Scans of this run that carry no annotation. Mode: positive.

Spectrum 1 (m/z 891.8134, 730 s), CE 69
m/z 109.0853; y 1294 | m/z 109.0999; y 1471 | m/z 112.0736; y 2700 | m/z 124.1161; y 2534 | m/z 124.9985; y 2267 | m/z 128.0583; y 1226 | m/z 133.0998; y 3823 | m/z 135.1175; y 4661 | m/z 140.0919; y 1444 | m/z 154.0553; y 2469 | m/z 162.9438; y 10000 | m/z 184.0697; y 8267 | m/z 208.0004; y 1636 | m/z 264.2696; y 1637 | m/z 265.2670; y 3750 | m/z 266.2456; y 3386 | m/z 267.2846; y 3792 | m/z 282.2754; y 1852 | m/z 313.2800; y 2416 | m/z 319.1954; y 3477 | m/z 355.0883; y 2717 | m/z 872.6398; y 1432

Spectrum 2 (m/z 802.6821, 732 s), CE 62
m/z 104.1059; y 729 | m/z 124.9994; y 1359 | m/z 184.0723; y 10000 | m/z 185.0754; y 549

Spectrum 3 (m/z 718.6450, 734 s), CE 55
m/z 124.1122; y 1704 | m/z 138.1335; y 1046 | m/z 147.1149; y 8545 | m/z 150.0995; y 2058 | m/z 152.1036; y 6665 | m/z 159.1146; y 5762 | m/z 184.0680; y 10000 | m/z 282.2790; y 1230

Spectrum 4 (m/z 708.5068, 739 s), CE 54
m/z 103.0377; y 491 | m/z 119.0889; y 438 | m/z 124.9984; y 542 | m/z 161.1286; y 475 | m/z 184.0726; y 1124 | m/z 186.0746; y 602 | m/z 192.0796; y 460 | m/z 199.1710; y 1009 | m/z 227.1999; y 1013 | m/z 251.0435; y 795 | m/z 254.2794; y 1443 | m/z 267.1762; y 465 | m/z 282.3106; y 1321 | m/z 327.0738; y 2360 | m/z 383.1359; y 4475 | m/z 439.1991; y 10000 | m/z 439.3072; y 492 | m/z 492.5387; y 420 | m/z 495.2617; y 5479 | m/z 495.2964; y 959 | m/z 510.5572; y 431

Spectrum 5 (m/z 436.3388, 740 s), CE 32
m/z 113.0580; y 961 | m/z 149.0222; y 10000 | m/z 150.0243; y 1083 | m/z 168.0352; y 518 | m/z 209.1328; y 427 | m/z 319.1954; y 405

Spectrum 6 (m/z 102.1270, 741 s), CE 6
m/z 102.1270; y 10000

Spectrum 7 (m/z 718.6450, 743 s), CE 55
m/z 109.1001; y 10000 | m/z 121.0623; y 8335 | m/z 121.0990; y 7402 | m/z 124.9366; y 8931 | m/z 157.0741; y 2639 | m/z 177.0930; y 717 | m/z 369.3514; y 1714 | m/z 463.1933; y 2472 | m/z 515.0098; y 1715

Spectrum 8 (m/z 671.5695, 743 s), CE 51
m/z 107.0838; y 9492 | m/z 109.0999; y 9976 | m/z 121.0955; y 1871 | m/z 133.1007; y 6860 | m/z 135.1168; y 1616 | m/z 136.1182; y 6909 | m/z 149.1291; y 1616 | m/z 154.1244; y 2539 | m/z 159.1146; y 1775 | m/z 160.1165; y 978 | m/z 161.1303; y 9194 | m/z 162.1175; y 3337 | m/z 162.1353; y 1261 | m/z 177.1672; y 1619 | m/z 187.1451; y 3384 | m/z 197.1341; y 1766 | m/z 201.1624; y 2188 | m/z 215.1785; y 10000 | m/z 257.2285; y 954 | m/z 261.2550; y 3147 | m/z 312.2855; y 1306 | m/z 669.4521; y 978

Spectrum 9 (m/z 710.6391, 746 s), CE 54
m/z 147.1202; y 493 | m/z 251.0453; y 550 | m/z 327.0741; y 4910 | m/z 328.0752; y 1188 | m/z 383.1375; y 4539 | m/z 384.1419; y 2424 | m/z 439.1999; y 10000 | m/z 440.2027; y 4373 | m/z 441.2003; y 848 | m/z 495.2628; y 7808 | m/z 496.2628; y 4968 | m/z 551.3210; y 737

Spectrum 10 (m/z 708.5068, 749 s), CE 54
m/z 104.1086; y 663 | m/z 119.0820; y 662 | m/z 163.1107; y 874 | m/z 184.0708; y 1450 | m/z 185.0736; y 447 | m/z 229.1434; y 637 | m/z 295.1335; y 622 | m/z 307.1115; y 638 | m/z 314.1449; y 471 | m/z 327.0777; y 2003 | m/z 383.1365; y 5405 | m/z 439.1703; y 1509 | m/z 439.1991; y 10000 | m/z 495.2629; y 8945 | m/z 551.3315; y 860 | m/z 573.1976; y 403 | m/z 595.1297; y 641 | m/z 706.7554; y 470

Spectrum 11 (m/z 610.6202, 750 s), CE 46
m/z 174.0903; y 811 | m/z 195.0643; y 2427 | m/z 281.2938; y 475 | m/z 282.2771; y 7744 | m/z 309.3248; y 1123 | m/z 310.3071; y 10000

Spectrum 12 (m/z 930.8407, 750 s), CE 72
m/z 104.1079; y 9409 | m/z 105.0673; y 2032 | m/z 107.0857; y 4373 | m/z 109.0996; y 10000 | m/z 122.1044; y 2415 | m/z 139.1086; y 5972 | m/z 146.9912; y 1814 | m/z 162.9195; y 4089 | m/z 163.0191; y 2598 | m/z 163.1455; y 6421 | m/z 181.0220; y 3508 | m/z 187.1497; y 1533 | m/z 200.8559; y 2478 | m/z 227.1999; y 2001 | m/z 242.0166; y 8940 | m/z 272.9738; y 5303 | m/z 279.9935; y 8931 | m/z 353.9408; y 4363 | m/z 370.0009; y 1539 | m/z 426.1513; y 1527 | m/z 705.1777; y 2058 | m/z 764.8082; y 2130

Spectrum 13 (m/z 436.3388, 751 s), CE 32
m/z 121.0278; y 544 | m/z 133.0998; y 540 | m/z 148.9760; y 840 | m/z 149.0224; y 10000 | m/z 150.0271; y 706 | m/z 163.1571; y 795 | m/z 197.8693; y 409 | m/z 209.1236; y 568 | m/z 214.8678; y 427 | m/z 249.0725; y 675 | m/z 249.1551; y 442 | m/z 324.0930; y 662 | m/z 378.2460; y 441 | m/z 392.8588; y 892

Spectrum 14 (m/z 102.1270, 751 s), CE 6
m/z 102.0725; y 142 | m/z 102.1268; y 10000 | m/z 102.6260; y 135

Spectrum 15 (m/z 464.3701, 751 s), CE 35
m/z 107.0867; y 1138 | m/z 109.0998; y 1450 | m/z 129.0138; y 702 | m/z 137.0950; y 1083 | m/z 138.9034; y 1219 | m/z 140.0178; y 657 | m/z 149.0218; y 10000 | m/z 153.0497; y 841 | m/z 162.9552; y 855 | m/z 205.0433; y 773 | m/z 211.0712; y 606 | m/z 218.1959; y 634 | m/z 230.1438; y 647 | m/z 239.0837; y 576 | m/z 311.1211; y 756 | m/z 335.2197; y 587 | m/z 360.2983; y 656 | m/z 374.2670; y 919 | m/z 402.1071; y 723 | m/z 407.3758; y 644 | m/z 422.1921; y 1047 | m/z 433.1463; y 497

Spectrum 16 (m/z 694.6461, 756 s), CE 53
m/z 109.0998; y 10000 | m/z 198.8620; y 4438 | m/z 264.2356; y 9746 | m/z 297.1469; y 4202 | m/z 495.2703; y 6655 | m/z 605.3328; y 9707

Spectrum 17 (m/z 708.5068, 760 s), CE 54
m/z 104.1056; y 404 | m/z 108.9758; y 767 | m/z 147.1125; y 602 | m/z 149.0946; y 706 | m/z 184.0678; y 1172 | m/z 269.0752; y 505 | m/z 327.0727; y 1399 | m/z 383.1362; y 6045 | m/z 387.1693; y 416 | m/z 439.1989; y 10000 | m/z 440.3004; y 412 | m/z 495.2614; y 7690 | m/z 551.3202; y 1338

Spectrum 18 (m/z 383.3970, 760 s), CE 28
m/z 101.0965; y 3218 | m/z 111.0768; y 4348 | m/z 127.1073; y 4946 | m/z 136.0384; y 8582 | m/z 139.1133; y 6686 | m/z 144.0562; y 8500 | m/z 145.0992; y 7990 | m/z 150.1382; y 4701 | m/z 159.1233; y 4382 | m/z 161.0932; y 4014 | m/z 167.0165; y 5835 | m/z 183.1148; y 8563 | m/z 193.1187; y 10000 | m/z 199.1469; y 5514 | m/z 247.2403; y 5882 | m/z 253.0956; y 5958 | m/z 267.1828; y 4628 | m/z 292.1281; y 8878 | m/z 323.2212; y 3535 | m/z 326.2210; y 4004 | m/z 341.2408; y 9515 | m/z 367.1460; y 6679

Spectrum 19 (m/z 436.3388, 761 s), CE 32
m/z 121.0278; y 753 | m/z 149.0215; y 10000 | m/z 150.0234; y 442 | m/z 189.0532; y 453 | m/z 272.8803; y 441 | m/z 308.2668; y 485 | m/z 315.1664; y 515 | m/z 321.2020; y 404 | m/z 364.8274; y 514 | m/z 376.1560; y 470 | m/z 385.1246; y 431 | m/z 419.2918; y 439 | m/z 421.1554; y 425

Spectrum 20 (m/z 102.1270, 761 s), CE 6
m/z 101.0767; y 590 | m/z 102.0475; y 180 | m/z 102.0913; y 462 | m/z 102.1006; y 197 | m/z 102.1266; y 10000

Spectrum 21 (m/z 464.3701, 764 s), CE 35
m/z 108.0898; y 1259 | m/z 109.0598; y 877 | m/z 121.0906; y 1595 | m/z 138.9048; y 1294 | m/z 149.0228; y 10000 | m/z 150.0433; y 1165 | m/z 163.1107; y 1556 | m/z 167.0311; y 1049 | m/z 185.0025; y 1642 | m/z 187.0866; y 2111 | m/z 189.1179; y 1931 | m/z 216.1238; y 903 | m/z 221.0839; y 1008 | m/z 230.0069; y 913 | m/z 244.1188; y 702 | m/z 275.0492; y 1168 | m/z 331.1648; y 734 | m/z 373.1235; y 2334 | m/z 374.2670; y 979 | m/z 380.1318; y 1028 | m/z 421.2377; y 873 | m/z 435.2448; y 1015

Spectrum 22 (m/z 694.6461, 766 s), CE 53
m/z 109.0998; y 5483 | m/z 175.1336; y 2159 | m/z 194.2010; y 7275 | m/z 327.0771; y 5483 | m/z 383.1318; y 9248 | m/z 439.1979; y 2159 | m/z 495.2549; y 10000 | m/z 594.2715; y 5254

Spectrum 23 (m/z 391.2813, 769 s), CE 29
m/z 111.0418; y 436 | m/z 113.0568; y 785 | m/z 149.0223; y 10000 | m/z 150.0241; y 841 | m/z 209.1625; y 442 | m/z 213.0985; y 423 | m/z 331.0699; y 443

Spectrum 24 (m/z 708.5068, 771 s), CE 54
m/z 119.0893; y 1298 | m/z 161.0888; y 809 | m/z 169.1013; y 560 | m/z 184.0708; y 1194 | m/z 233.1516; y 596 | m/z 260.0893; y 798 | m/z 307.1105; y 438 | m/z 327.0764; y 2278 | m/z 383.1365; y 4304 | m/z 439.1986; y 10000 | m/z 494.1935; y 522 | m/z 495.2595; y 5371 | m/z 496.7905; y 415 | m/z 551.3201; y 803

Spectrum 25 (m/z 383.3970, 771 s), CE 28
m/z 101.0616; y 2522 | m/z 103.0362; y 2374 | m/z 105.0663; y 2183 | m/z 107.0831; y 1653 | m/z 109.1013; y 1796 | m/z 111.0777; y 10000 | m/z 121.1027; y 2649 | m/z 125.0573; y 1433 | m/z 130.0757; y 2993 | m/z 138.0529; y 5640 | m/z 144.1021; y 7256 | m/z 161.1286; y 3770 | m/z 183.0749; y 3257 | m/z 191.1383; y 717 | m/z 211.1067; y 3391 | m/z 217.1557; y 2502 | m/z 228.1112; y 4031 | m/z 255.1330; y 693 | m/z 257.1868; y 1844 | m/z 268.0821; y 5786 | m/z 287.0363; y 4260 | m/z 318.7848; y 4717

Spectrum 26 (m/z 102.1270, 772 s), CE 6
m/z 102.1267; y 10000

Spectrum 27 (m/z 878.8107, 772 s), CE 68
m/z 105.0737; y 1598 | m/z 109.0982; y 3762 | m/z 110.1061; y 1180 | m/z 111.1171; y 2517 | m/z 121.1011; y 3083 | m/z 123.1208; y 1530 | m/z 124.9950; y 2025 | m/z 127.1122; y 1547 | m/z 146.9801; y 1174 | m/z 147.1153; y 1224 | m/z 149.1338; y 2290 | m/z 150.1212; y 1257 | m/z 164.1501; y 1947 | m/z 181.0261; y 1497 | m/z 184.0720; y 10000 | m/z 220.9028; y 1923 | m/z 273.0890; y 1121 | m/z 293.2930; y 1742 | m/z 319.9426; y 2238 | m/z 322.2452; y 1317 | m/z 404.6803; y 1274 | m/z 718.5136; y 1470

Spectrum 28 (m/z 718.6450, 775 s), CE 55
m/z 135.1165; y 10000 | m/z 178.1048; y 8799 | m/z 184.0705; y 5259 | m/z 187.1498; y 3347 | m/z 196.1295; y 3889 | m/z 215.2201; y 3213 | m/z 292.2981; y 3940 | m/z 321.2644; y 757 | m/z 345.1962; y 4509 | m/z 358.2717; y 6279 | m/z 385.1382; y 3367 | m/z 447.2039; y 1973

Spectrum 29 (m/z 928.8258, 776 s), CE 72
m/z 104.1057; y 7959 | m/z 105.0694; y 5596 | m/z 117.0683; y 10000 | m/z 139.1087; y 4604 | m/z 142.9372; y 3020 | m/z 146.9803; y 7461 | m/z 175.1479; y 7905 | m/z 184.0718; y 6196 | m/z 254.1161; y 3022 | m/z 258.9968; y 4055 | m/z 270.1962; y 8262 | m/z 274.1191; y 4221 | m/z 286.1384; y 8496 | m/z 308.7423; y 3569 | m/z 312.7792; y 7261 | m/z 348.3805; y 4333 | m/z 390.3245; y 7124 | m/z 428.2392; y 4619 | m/z 637.7419; y 3931 | m/z 661.1356; y 5596 | m/z 686.4374; y 2781 | m/z 852.1656; y 4241

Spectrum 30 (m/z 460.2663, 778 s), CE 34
m/z 107.0869; y 906 | m/z 111.0402; y 682 | m/z 119.0844; y 10000 | m/z 120.0877; y 1500 | m/z 135.0802; y 4966 | m/z 143.0465; y 533 | m/z 215.9155; y 405

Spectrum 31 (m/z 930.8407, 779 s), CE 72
m/z 104.1058; y 6206 | m/z 109.1018; y 4622 | m/z 112.0811; y 3362 | m/z 114.0894; y 10000 | m/z 115.0724; y 7222 | m/z 121.1016; y 5903 | m/z 145.1052; y 3706 | m/z 146.9852; y 6802 | m/z 162.9413; y 3086 | m/z 177.1242; y 3367 | m/z 184.0708; y 4905 | m/z 239.0055; y 2344 | m/z 244.0194; y 4934 | m/z 251.0001; y 2263 | m/z 264.2639; y 2688 | m/z 265.1021; y 2700 | m/z 275.1082; y 2603 | m/z 317.9149; y 3296 | m/z 342.8579; y 2776 | m/z 350.9899; y 2778 | m/z 512.3262; y 2094 | m/z 794.5145; y 3218

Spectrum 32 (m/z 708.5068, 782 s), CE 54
m/z 104.1026; y 456 | m/z 147.1161; y 1346 | m/z 307.1056; y 753 | m/z 327.0766; y 1552 | m/z 327.0973; y 416 | m/z 351.3816; y 469 | m/z 383.1378; y 4072 | m/z 439.1996; y 10000 | m/z 495.2615; y 8130 | m/z 551.3151; y 677

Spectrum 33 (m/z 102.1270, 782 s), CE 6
m/z 100.0175; y 113 | m/z 102.1271; y 10000

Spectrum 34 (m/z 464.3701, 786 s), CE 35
m/z 108.0909; y 2534 | m/z 119.0880; y 5747 | m/z 120.0910; y 2708 | m/z 132.0418; y 1714 | m/z 143.0840; y 2113 | m/z 149.0217; y 10000 | m/z 150.0258; y 1545 | m/z 151.0057; y 1210 | m/z 151.1470; y 1671 | m/z 157.0952; y 2915 | m/z 177.0884; y 1752 | m/z 179.0872; y 4219 | m/z 201.0880; y 1991 | m/z 211.0813; y 2397 | m/z 299.1556; y 2308 | m/z 309.1012; y 1344 | m/z 312.0985; y 1672 | m/z 343.1927; y 1272 | m/z 381.1559; y 1962 | m/z 392.1345; y 1974 | m/z 405.2386; y 1680 | m/z 408.1846; y 1866

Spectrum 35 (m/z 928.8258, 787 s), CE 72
m/z 104.1032; y 2742 | m/z 107.0473; y 5737 | m/z 109.0991; y 2627 | m/z 123.1171; y 6021 | m/z 126.0050; y 5269 | m/z 138.1245; y 3477 | m/z 154.0941; y 2793 | m/z 154.1201; y 5752 | m/z 160.1090; y 5654 | m/z 181.0262; y 2083 | m/z 184.0742; y 10000 | m/z 238.8791; y 2159 | m/z 279.9922; y 4133 | m/z 283.0423; y 4067 | m/z 302.9808; y 2262 | m/z 347.0476; y 3196 | m/z 409.1436; y 2517 | m/z 430.6674; y 4211 | m/z 461.0008; y 3154 | m/z 654.0804; y 3359 | m/z 760.6057; y 2456 | m/z 764.5096; y 4314

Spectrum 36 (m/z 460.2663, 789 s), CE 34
m/z 107.0841; y 2690 | m/z 109.1011; y 486 | m/z 111.0414; y 683 | m/z 119.0850; y 10000 | m/z 120.0873; y 1229 | m/z 121.0594; y 403 | m/z 133.0637; y 426 | m/z 135.0789; y 1759

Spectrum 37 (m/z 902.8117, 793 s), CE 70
m/z 105.0705; y 10000 | m/z 107.0828; y 7539 | m/z 109.0998; y 6294 | m/z 119.0854; y 3552 | m/z 121.1005; y 3137 | m/z 123.1152; y 3950 | m/z 154.1201; y 1642 | m/z 161.1323; y 1935 | m/z 163.0141; y 4587 | m/z 184.0706; y 8994 | m/z 198.8618; y 3442 | m/z 203.1750; y 732 | m/z 216.8684; y 4917 | m/z 245.2238; y 3306 | m/z 249.9914; y 6343 | m/z 262.1000; y 681 | m/z 318.1012; y 1656 | m/z 386.8009; y 3135 | m/z 581.2360; y 2452

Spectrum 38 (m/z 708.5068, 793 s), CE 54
m/z 145.0905; y 553 | m/z 164.1268; y 686 | m/z 307.1168; y 853 | m/z 327.0781; y 1676 | m/z 357.1400; y 660 | m/z 383.1373; y 3647 | m/z 439.1992; y 8623 | m/z 495.2598; y 10000 | m/z 551.3207; y 996 | m/z 690.7510; y 490

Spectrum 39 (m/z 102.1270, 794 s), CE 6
m/z 102.1271; y 10000

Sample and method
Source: Homo sapiens
Instrument: Agilent 6550 QTOF
Run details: method: RPLC positive mode; material: follicular fluid; sample source: Follicular fluid; fertility status: Control
Title: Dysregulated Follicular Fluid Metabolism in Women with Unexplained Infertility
